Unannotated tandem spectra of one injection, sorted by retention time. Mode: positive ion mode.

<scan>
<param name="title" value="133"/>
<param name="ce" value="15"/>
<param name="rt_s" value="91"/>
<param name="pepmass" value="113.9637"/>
<Mz>69.076 93.894 93.941 95.875 104.086 108.055</Mz>
<intensity>30 100 44 28 70 54</intensity>
</scan>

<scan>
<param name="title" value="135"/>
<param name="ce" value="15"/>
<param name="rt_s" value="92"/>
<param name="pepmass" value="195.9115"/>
<Mz>72.937 118.920 135.166 136.932 137.986 138.963 151.957 156.980 158.977 171.120</Mz>
<intensity>29 53 74 100 31 84 32 26 32 25</intensity>
</scan>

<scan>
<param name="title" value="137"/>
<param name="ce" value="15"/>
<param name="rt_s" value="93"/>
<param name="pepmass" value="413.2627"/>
<Mz>113.995 140.917 210.909 233.832 265.811 275.790 279.795 282.871 337.837 413.267</Mz>
<intensity>49 66 37 41 100 73 56 54 73 41</intensity>
</scan>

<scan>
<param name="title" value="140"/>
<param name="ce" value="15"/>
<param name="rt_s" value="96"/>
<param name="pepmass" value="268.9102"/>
<Mz>128.893 174.870 182.925 183.938 198.933 203.893 210.883 210.990 227.923 233.887</Mz>
<intensity>35 48 39 44 100 32 68 47 77 41</intensity>
</scan>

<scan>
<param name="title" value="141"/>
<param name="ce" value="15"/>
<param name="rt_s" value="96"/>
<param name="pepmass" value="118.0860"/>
<Mz>82.779</Mz>
<intensity>100</intensity>
</scan>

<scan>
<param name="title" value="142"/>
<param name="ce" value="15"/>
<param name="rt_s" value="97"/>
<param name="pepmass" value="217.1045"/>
<Mz>112.964 116.062 116.933 118.921 124.919 148.912 150.911 163.961 205.087 206.088</Mz>
<intensity>37 38 46 46 37 38 48 100 48 42</intensity>
</scan>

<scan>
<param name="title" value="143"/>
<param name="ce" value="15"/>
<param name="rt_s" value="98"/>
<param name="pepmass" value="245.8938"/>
<Mz>132.903 135.965 137.097 149.904 178.893 182.935 185.958 215.052 216.943 234.949</Mz>
<intensity>90 54 56 66 68 73 88 100 49 90</intensity>
</scan>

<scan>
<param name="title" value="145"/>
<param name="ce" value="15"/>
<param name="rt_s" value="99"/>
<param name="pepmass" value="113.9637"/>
<Mz>65.923 70.050 75.874 100.042 107.113 110.126</Mz>
<intensity>55 100 62 44 55 43</intensity>
</scan>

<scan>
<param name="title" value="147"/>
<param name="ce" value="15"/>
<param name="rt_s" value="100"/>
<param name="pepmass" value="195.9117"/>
<Mz>96.082 118.922 136.932 138.962 156.963 158.972</Mz>
<intensity>36 100 28 68 38 45</intensity>
</scan>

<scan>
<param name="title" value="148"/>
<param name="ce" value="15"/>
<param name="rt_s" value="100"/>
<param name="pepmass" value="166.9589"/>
<Mz>84.960 126.987 132.053 149.011</Mz>
<intensity>75 53 69 100</intensity>
</scan>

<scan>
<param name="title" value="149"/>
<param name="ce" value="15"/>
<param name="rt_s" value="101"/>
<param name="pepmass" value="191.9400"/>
<Mz>80.050 99.089 107.047 112.087 132.904 135.042 135.049 176.056 176.065 183.925</Mz>
<intensity>30 24 45 27 38 100 60 31 47 36</intensity>
</scan>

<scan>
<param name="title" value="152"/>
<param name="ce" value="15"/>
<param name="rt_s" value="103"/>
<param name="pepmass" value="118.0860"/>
<Mz>118.084</Mz>
<intensity>100</intensity>
</scan>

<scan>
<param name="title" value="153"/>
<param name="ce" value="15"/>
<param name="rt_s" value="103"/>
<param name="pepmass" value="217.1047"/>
<Mz>105.044 118.918 119.061 133.952 146.966 148.911 157.191 178.910 199.865 200.093</Mz>
<intensity>70 80 52 47 77 60 49 58 100 50</intensity>
</scan>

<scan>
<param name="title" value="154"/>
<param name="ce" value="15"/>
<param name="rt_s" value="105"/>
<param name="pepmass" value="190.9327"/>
<Mz>72.937 107.049 108.996 117.032 132.903 132.941 132.967 135.044 136.935 152.917</Mz>
<intensity>13 100 13 10 13 13 15 11 17 22</intensity>
</scan>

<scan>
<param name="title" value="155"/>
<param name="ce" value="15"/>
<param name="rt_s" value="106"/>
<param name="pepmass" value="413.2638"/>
<Mz>265.807 266.866 281.210 300.818 301.884 319.790 342.084 357.849 388.139 413.266</Mz>
<intensity>44 55 84 40 40 78 74 54 44 100</intensity>
</scan>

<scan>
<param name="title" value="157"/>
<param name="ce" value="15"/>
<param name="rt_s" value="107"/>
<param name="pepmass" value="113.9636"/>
<Mz>56.911 60.061 61.081 75.957</Mz>
<intensity>100 87 66 66</intensity>
</scan>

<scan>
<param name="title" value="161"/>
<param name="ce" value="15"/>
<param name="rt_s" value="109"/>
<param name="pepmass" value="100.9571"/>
<Mz>63.573</Mz>
<intensity>100</intensity>
</scan>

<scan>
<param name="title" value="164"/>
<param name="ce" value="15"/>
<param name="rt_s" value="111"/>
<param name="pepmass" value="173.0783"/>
<Mz>72.939 114.960 116.061 134.127 144.074 150.124 159.101</Mz>
<intensity>100 52 54 54 46 35 56</intensity>
</scan>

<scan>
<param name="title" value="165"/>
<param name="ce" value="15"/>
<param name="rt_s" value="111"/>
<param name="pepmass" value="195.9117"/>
<Mz>75.938 109.010 117.093 120.955 122.947 138.949 138.962 138.984 165.931 175.971</Mz>
<intensity>29 91 43 44 62 58 100 60 33 35</intensity>
</scan>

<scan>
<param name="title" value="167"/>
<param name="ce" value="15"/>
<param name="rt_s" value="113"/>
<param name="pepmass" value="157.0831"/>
<Mz>157.088</Mz>
<intensity>100</intensity>
</scan>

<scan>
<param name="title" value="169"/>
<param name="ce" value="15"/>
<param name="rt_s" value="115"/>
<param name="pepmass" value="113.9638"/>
<Mz>68.928 75.899 90.978 94.003 94.056 99.985 100.929 103.042 110.921 111.878</Mz>
<intensity>71 31 79 100 31 57 85 29 41 34</intensity>
</scan>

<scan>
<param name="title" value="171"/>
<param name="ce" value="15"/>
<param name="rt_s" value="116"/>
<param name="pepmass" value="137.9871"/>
<Mz>85.052 93.088 96.081 96.959 97.963 98.961 112.062 131.118</Mz>
<intensity>50 68 39 45 87 55 100 92</intensity>
</scan>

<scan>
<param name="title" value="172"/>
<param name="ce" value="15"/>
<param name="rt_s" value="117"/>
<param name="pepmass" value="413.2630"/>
<Mz>194.099 249.838 265.804 266.791 272.800 326.831 328.801 347.891 353.801 413.262</Mz>
<intensity>69 35 44 34 33 100 31 52 45 66</intensity>
</scan>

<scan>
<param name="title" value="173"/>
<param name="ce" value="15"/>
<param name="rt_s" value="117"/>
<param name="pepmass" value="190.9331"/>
<Mz>74.937 77.038 88.956 106.074 107.051 108.055 134.904 135.043</Mz>
<intensity>38 100 42 60 51 42 29 37</intensity>
</scan>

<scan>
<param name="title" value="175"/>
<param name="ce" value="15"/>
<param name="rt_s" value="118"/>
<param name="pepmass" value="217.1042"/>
<Mz>52.040 119.011 125.963 127.040 130.925 131.087 142.907 167.192 215.088 217.102</Mz>
<intensity>32 28 30 36 30 29 28 29 38 100</intensity>
</scan>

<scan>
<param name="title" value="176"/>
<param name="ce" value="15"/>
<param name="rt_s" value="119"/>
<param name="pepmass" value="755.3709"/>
<Mz>84.081 107.900 284.092 328.050 565.580 621.065 682.514 726.992 746.366 750.856</Mz>
<intensity>78 82 85 100 61 56 65 76 75 95</intensity>
</scan>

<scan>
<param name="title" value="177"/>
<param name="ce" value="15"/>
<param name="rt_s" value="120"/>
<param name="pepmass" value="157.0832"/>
<Mz>71.044 96.960 100.933 114.969 135.960</Mz>
<intensity>56 74 56 100 56</intensity>
</scan>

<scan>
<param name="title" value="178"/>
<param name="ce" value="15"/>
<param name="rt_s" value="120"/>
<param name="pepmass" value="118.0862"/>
<Mz>56.886 102.013 118.088</Mz>
<intensity>100 13 18</intensity>
</scan>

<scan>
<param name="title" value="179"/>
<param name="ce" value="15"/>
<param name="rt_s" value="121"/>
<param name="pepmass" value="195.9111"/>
<Mz>72.937 83.056 113.966 120.951 120.954 138.968 139.963 152.063 156.974</Mz>
<intensity>100 16 53 15 75 28 28 20 15</intensity>
</scan>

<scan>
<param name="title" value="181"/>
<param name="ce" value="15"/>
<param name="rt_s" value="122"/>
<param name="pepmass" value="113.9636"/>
<Mz>78.039 79.110 88.969 97.094 102.848</Mz>
<intensity>69 40 100 62 27</intensity>
</scan>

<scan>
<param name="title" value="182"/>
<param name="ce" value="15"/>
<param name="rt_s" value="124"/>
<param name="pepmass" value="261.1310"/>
<Mz>97.967 121.875 131.950 145.897 161.921 168.180 214.051 223.965 241.107 261.131</Mz>
<intensity>13 19 10 8 17 28 11 8 21 100</intensity>
</scan>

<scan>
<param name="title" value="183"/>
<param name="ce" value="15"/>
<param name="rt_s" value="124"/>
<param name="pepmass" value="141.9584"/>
<Mz>133.079 133.993</Mz>
<intensity>70 100</intensity>
</scan>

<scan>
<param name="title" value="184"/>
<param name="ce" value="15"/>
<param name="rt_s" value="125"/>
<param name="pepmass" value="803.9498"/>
<Mz>206.124 454.202 467.228 475.189 480.219 481.230 584.025 737.406 772.368 795.344</Mz>
<intensity>33 36 42 33 100 33 43 43 35 49</intensity>
</scan>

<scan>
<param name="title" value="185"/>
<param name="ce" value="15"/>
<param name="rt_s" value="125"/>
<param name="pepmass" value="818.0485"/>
<Mz>88.062 129.101 133.959 195.146 425.280 636.674 655.202 699.883 704.205 732.498</Mz>
<intensity>60 75 65 86 95 56 100 88 54 58</intensity>
</scan>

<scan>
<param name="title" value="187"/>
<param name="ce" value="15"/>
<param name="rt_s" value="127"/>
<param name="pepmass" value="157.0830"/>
<Mz>55.932 60.000 72.069 72.936 103.110 109.954 138.948 141.037 144.019 149.110</Mz>
<intensity>100 51 51 37 69 55 60 41 40 60</intensity>
</scan>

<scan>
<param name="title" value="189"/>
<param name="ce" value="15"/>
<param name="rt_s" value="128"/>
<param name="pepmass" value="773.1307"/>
<Mz>184.071 374.991 465.862 516.656 536.683 570.766 644.074 725.445 726.996 738.730</Mz>
<intensity>44 100 56 47 49 57 63 80 53 98</intensity>
</scan>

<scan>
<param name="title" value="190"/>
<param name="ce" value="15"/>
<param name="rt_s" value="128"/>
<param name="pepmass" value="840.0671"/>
<Mz>95.124 156.039 159.078 180.077 243.945 366.803 508.735 627.467 667.075 713.226</Mz>
<intensity>100 16 13 15 14 21 15 13 14 14</intensity>
</scan>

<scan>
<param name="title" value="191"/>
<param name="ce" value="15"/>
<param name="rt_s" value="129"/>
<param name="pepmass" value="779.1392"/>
<Mz>130.087 340.171 460.825 509.903 515.728 559.000 643.275 675.708 678.031 733.986</Mz>
<intensity>58 85 73 55 52 48 50 58 84 100</intensity>
</scan>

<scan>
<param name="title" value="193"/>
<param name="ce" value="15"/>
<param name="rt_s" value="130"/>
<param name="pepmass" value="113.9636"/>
<Mz>60.067 60.914 85.071 85.122 86.876 88.119 92.030 98.098 106.864 106.985</Mz>
<intensity>33 73 44 87 33 73 56 82 100 49</intensity>
</scan>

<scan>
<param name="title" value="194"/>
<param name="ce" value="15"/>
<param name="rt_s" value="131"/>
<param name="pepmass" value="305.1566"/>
<Mz>157.978 184.959 204.837 215.864 217.881 253.749 259.088 267.842 290.031 305.158</Mz>
<intensity>22 12 9 12 12 10 11 16 17 100</intensity>
</scan>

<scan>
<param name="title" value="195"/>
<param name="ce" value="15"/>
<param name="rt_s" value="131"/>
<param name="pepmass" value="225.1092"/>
<Mz>112.076 132.902 137.965 149.907 167.920 193.077 194.078 194.085 200.083 225.112</Mz>
<intensity>36 100 42 54 61 44 30 95 38 47</intensity>
</scan>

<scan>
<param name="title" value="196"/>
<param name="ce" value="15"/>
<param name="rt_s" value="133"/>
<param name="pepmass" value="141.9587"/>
<Mz>103.956</Mz>
<intensity>100</intensity>
</scan>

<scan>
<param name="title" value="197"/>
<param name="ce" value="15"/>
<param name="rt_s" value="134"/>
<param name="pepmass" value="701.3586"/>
<Mz>174.110 397.701 479.320 549.092 550.476 566.934 608.739 619.219 654.135 657.766</Mz>
<intensity>100 74 61 65 52 63 83 80 67 54</intensity>
</scan>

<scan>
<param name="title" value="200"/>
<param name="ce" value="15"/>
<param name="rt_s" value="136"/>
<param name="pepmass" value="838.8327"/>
<Mz>226.116 262.261 312.876 372.354 422.712 556.624 557.646 595.628 673.108 766.762</Mz>
<intensity>49 52 74 99 63 48 53 100 55 49</intensity>
</scan>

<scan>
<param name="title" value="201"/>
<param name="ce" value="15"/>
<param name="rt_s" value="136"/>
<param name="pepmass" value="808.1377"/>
<Mz>113.069 242.089 405.983 496.577 498.249 498.820 597.529 644.007 650.206 710.957</Mz>
<intensity>65 70 59 100 76 76 61 67 70 67</intensity>
</scan>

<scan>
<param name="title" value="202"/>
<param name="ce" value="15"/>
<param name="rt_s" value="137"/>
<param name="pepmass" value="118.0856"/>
<Mz>89.973 91.057</Mz>
<intensity>47 100</intensity>
</scan>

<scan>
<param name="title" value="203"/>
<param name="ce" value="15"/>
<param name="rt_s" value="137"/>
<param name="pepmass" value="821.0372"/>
<Mz>241.001 324.863 408.715 413.910 525.454 658.943 720.929 752.174 756.695 813.409</Mz>
<intensity>43 94 53 44 46 50 43 46 100 53</intensity>
</scan>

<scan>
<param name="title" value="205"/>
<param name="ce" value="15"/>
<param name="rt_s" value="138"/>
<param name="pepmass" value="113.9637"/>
<Mz>50.078 55.902 58.921 63.021 66.945 70.955 89.000 95.904 98.075 103.140</Mz>
<intensity>100 19 30 18 19 46 23 27 26 22</intensity>
</scan>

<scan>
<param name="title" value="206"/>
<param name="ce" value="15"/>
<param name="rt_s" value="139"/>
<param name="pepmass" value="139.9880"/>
<Mz>62.091 93.941 97.967 98.963 102.012 113.964 116.971 133.136</Mz>
<intensity>31 31 31 66 40 40 31 100</intensity>
</scan>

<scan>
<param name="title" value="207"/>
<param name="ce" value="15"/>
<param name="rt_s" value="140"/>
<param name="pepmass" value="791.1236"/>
<Mz>114.050 274.195 420.173 501.800 583.397 584.673 661.673 710.632 718.940 761.916</Mz>
<intensity>71 50 87 40 68 100 56 57 41 41</intensity>
</scan>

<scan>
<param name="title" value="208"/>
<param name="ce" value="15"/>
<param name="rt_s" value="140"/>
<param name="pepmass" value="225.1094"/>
<Mz>132.905 138.962 141.959 149.907 150.085 167.084 185.923 196.077 207.095 216.856</Mz>
<intensity>47 63 87 100 60 77 46 41 40 51</intensity>
</scan>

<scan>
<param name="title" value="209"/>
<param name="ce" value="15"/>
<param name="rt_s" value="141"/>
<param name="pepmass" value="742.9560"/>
<Mz>94.884 125.135 174.084 221.988 319.662 514.826 557.722 567.275 574.104 677.584</Mz>
<intensity>31 31 84 49 39 40 60 100 54 40</intensity>
</scan>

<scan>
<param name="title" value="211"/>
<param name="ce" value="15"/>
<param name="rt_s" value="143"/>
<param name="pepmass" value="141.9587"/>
<Mz>61.072 70.012 70.031 78.077 81.950 97.074 97.925 99.132 99.890 112.853</Mz>
<intensity>73 50 54 55 100 49 80 51 53 54</intensity>
</scan>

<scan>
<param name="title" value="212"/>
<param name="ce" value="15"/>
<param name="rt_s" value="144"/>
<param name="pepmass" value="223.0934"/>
<Mz>94.063 120.953 121.964 122.950 135.104 141.072 147.915 149.907 158.971 167.918</Mz>
<intensity>53 92 47 100 61 47 66 76 73 53</intensity>
</scan>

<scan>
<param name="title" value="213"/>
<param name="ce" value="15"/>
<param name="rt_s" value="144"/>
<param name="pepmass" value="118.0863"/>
<Mz>88.371 118.083</Mz>
<intensity>92 100</intensity>
</scan>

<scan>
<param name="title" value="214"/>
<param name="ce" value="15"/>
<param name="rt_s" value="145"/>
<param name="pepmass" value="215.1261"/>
<Mz>117.070 128.061 131.931 132.971 134.949 137.979 154.930 168.016 174.904 215.124</Mz>
<intensity>54 27 58 100 51 41 71 44 76 56</intensity>
</scan>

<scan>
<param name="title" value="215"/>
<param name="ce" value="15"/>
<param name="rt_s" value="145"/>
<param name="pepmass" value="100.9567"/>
<Mz>53.150</Mz>
<intensity>100</intensity>
</scan>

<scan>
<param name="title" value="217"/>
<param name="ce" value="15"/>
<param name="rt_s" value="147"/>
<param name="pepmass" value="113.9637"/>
<Mz>51.926 54.906 54.980 57.969 61.989 79.071 81.036 86.008 95.864 108.945</Mz>
<intensity>37 44 76 31 21 20 100 25 31 19</intensity>
</scan>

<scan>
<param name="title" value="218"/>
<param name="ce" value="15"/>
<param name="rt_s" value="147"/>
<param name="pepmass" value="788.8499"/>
<Mz>218.220 231.898 464.452 506.238 530.175 534.842 588.094 724.695 759.825 786.796</Mz>
<intensity>24 25 22 23 29 29 26 34 31 100</intensity>
</scan>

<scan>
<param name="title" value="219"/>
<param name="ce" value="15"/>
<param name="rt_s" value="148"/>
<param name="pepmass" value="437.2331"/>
<Mz>248.830 282.259 297.256 315.341 343.201 356.801 358.766 390.207 393.346 437.232</Mz>
<intensity>4 2 2 2 2 3 2 2 2 100</intensity>
</scan>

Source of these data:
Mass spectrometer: Waters SYNAPT G2-S
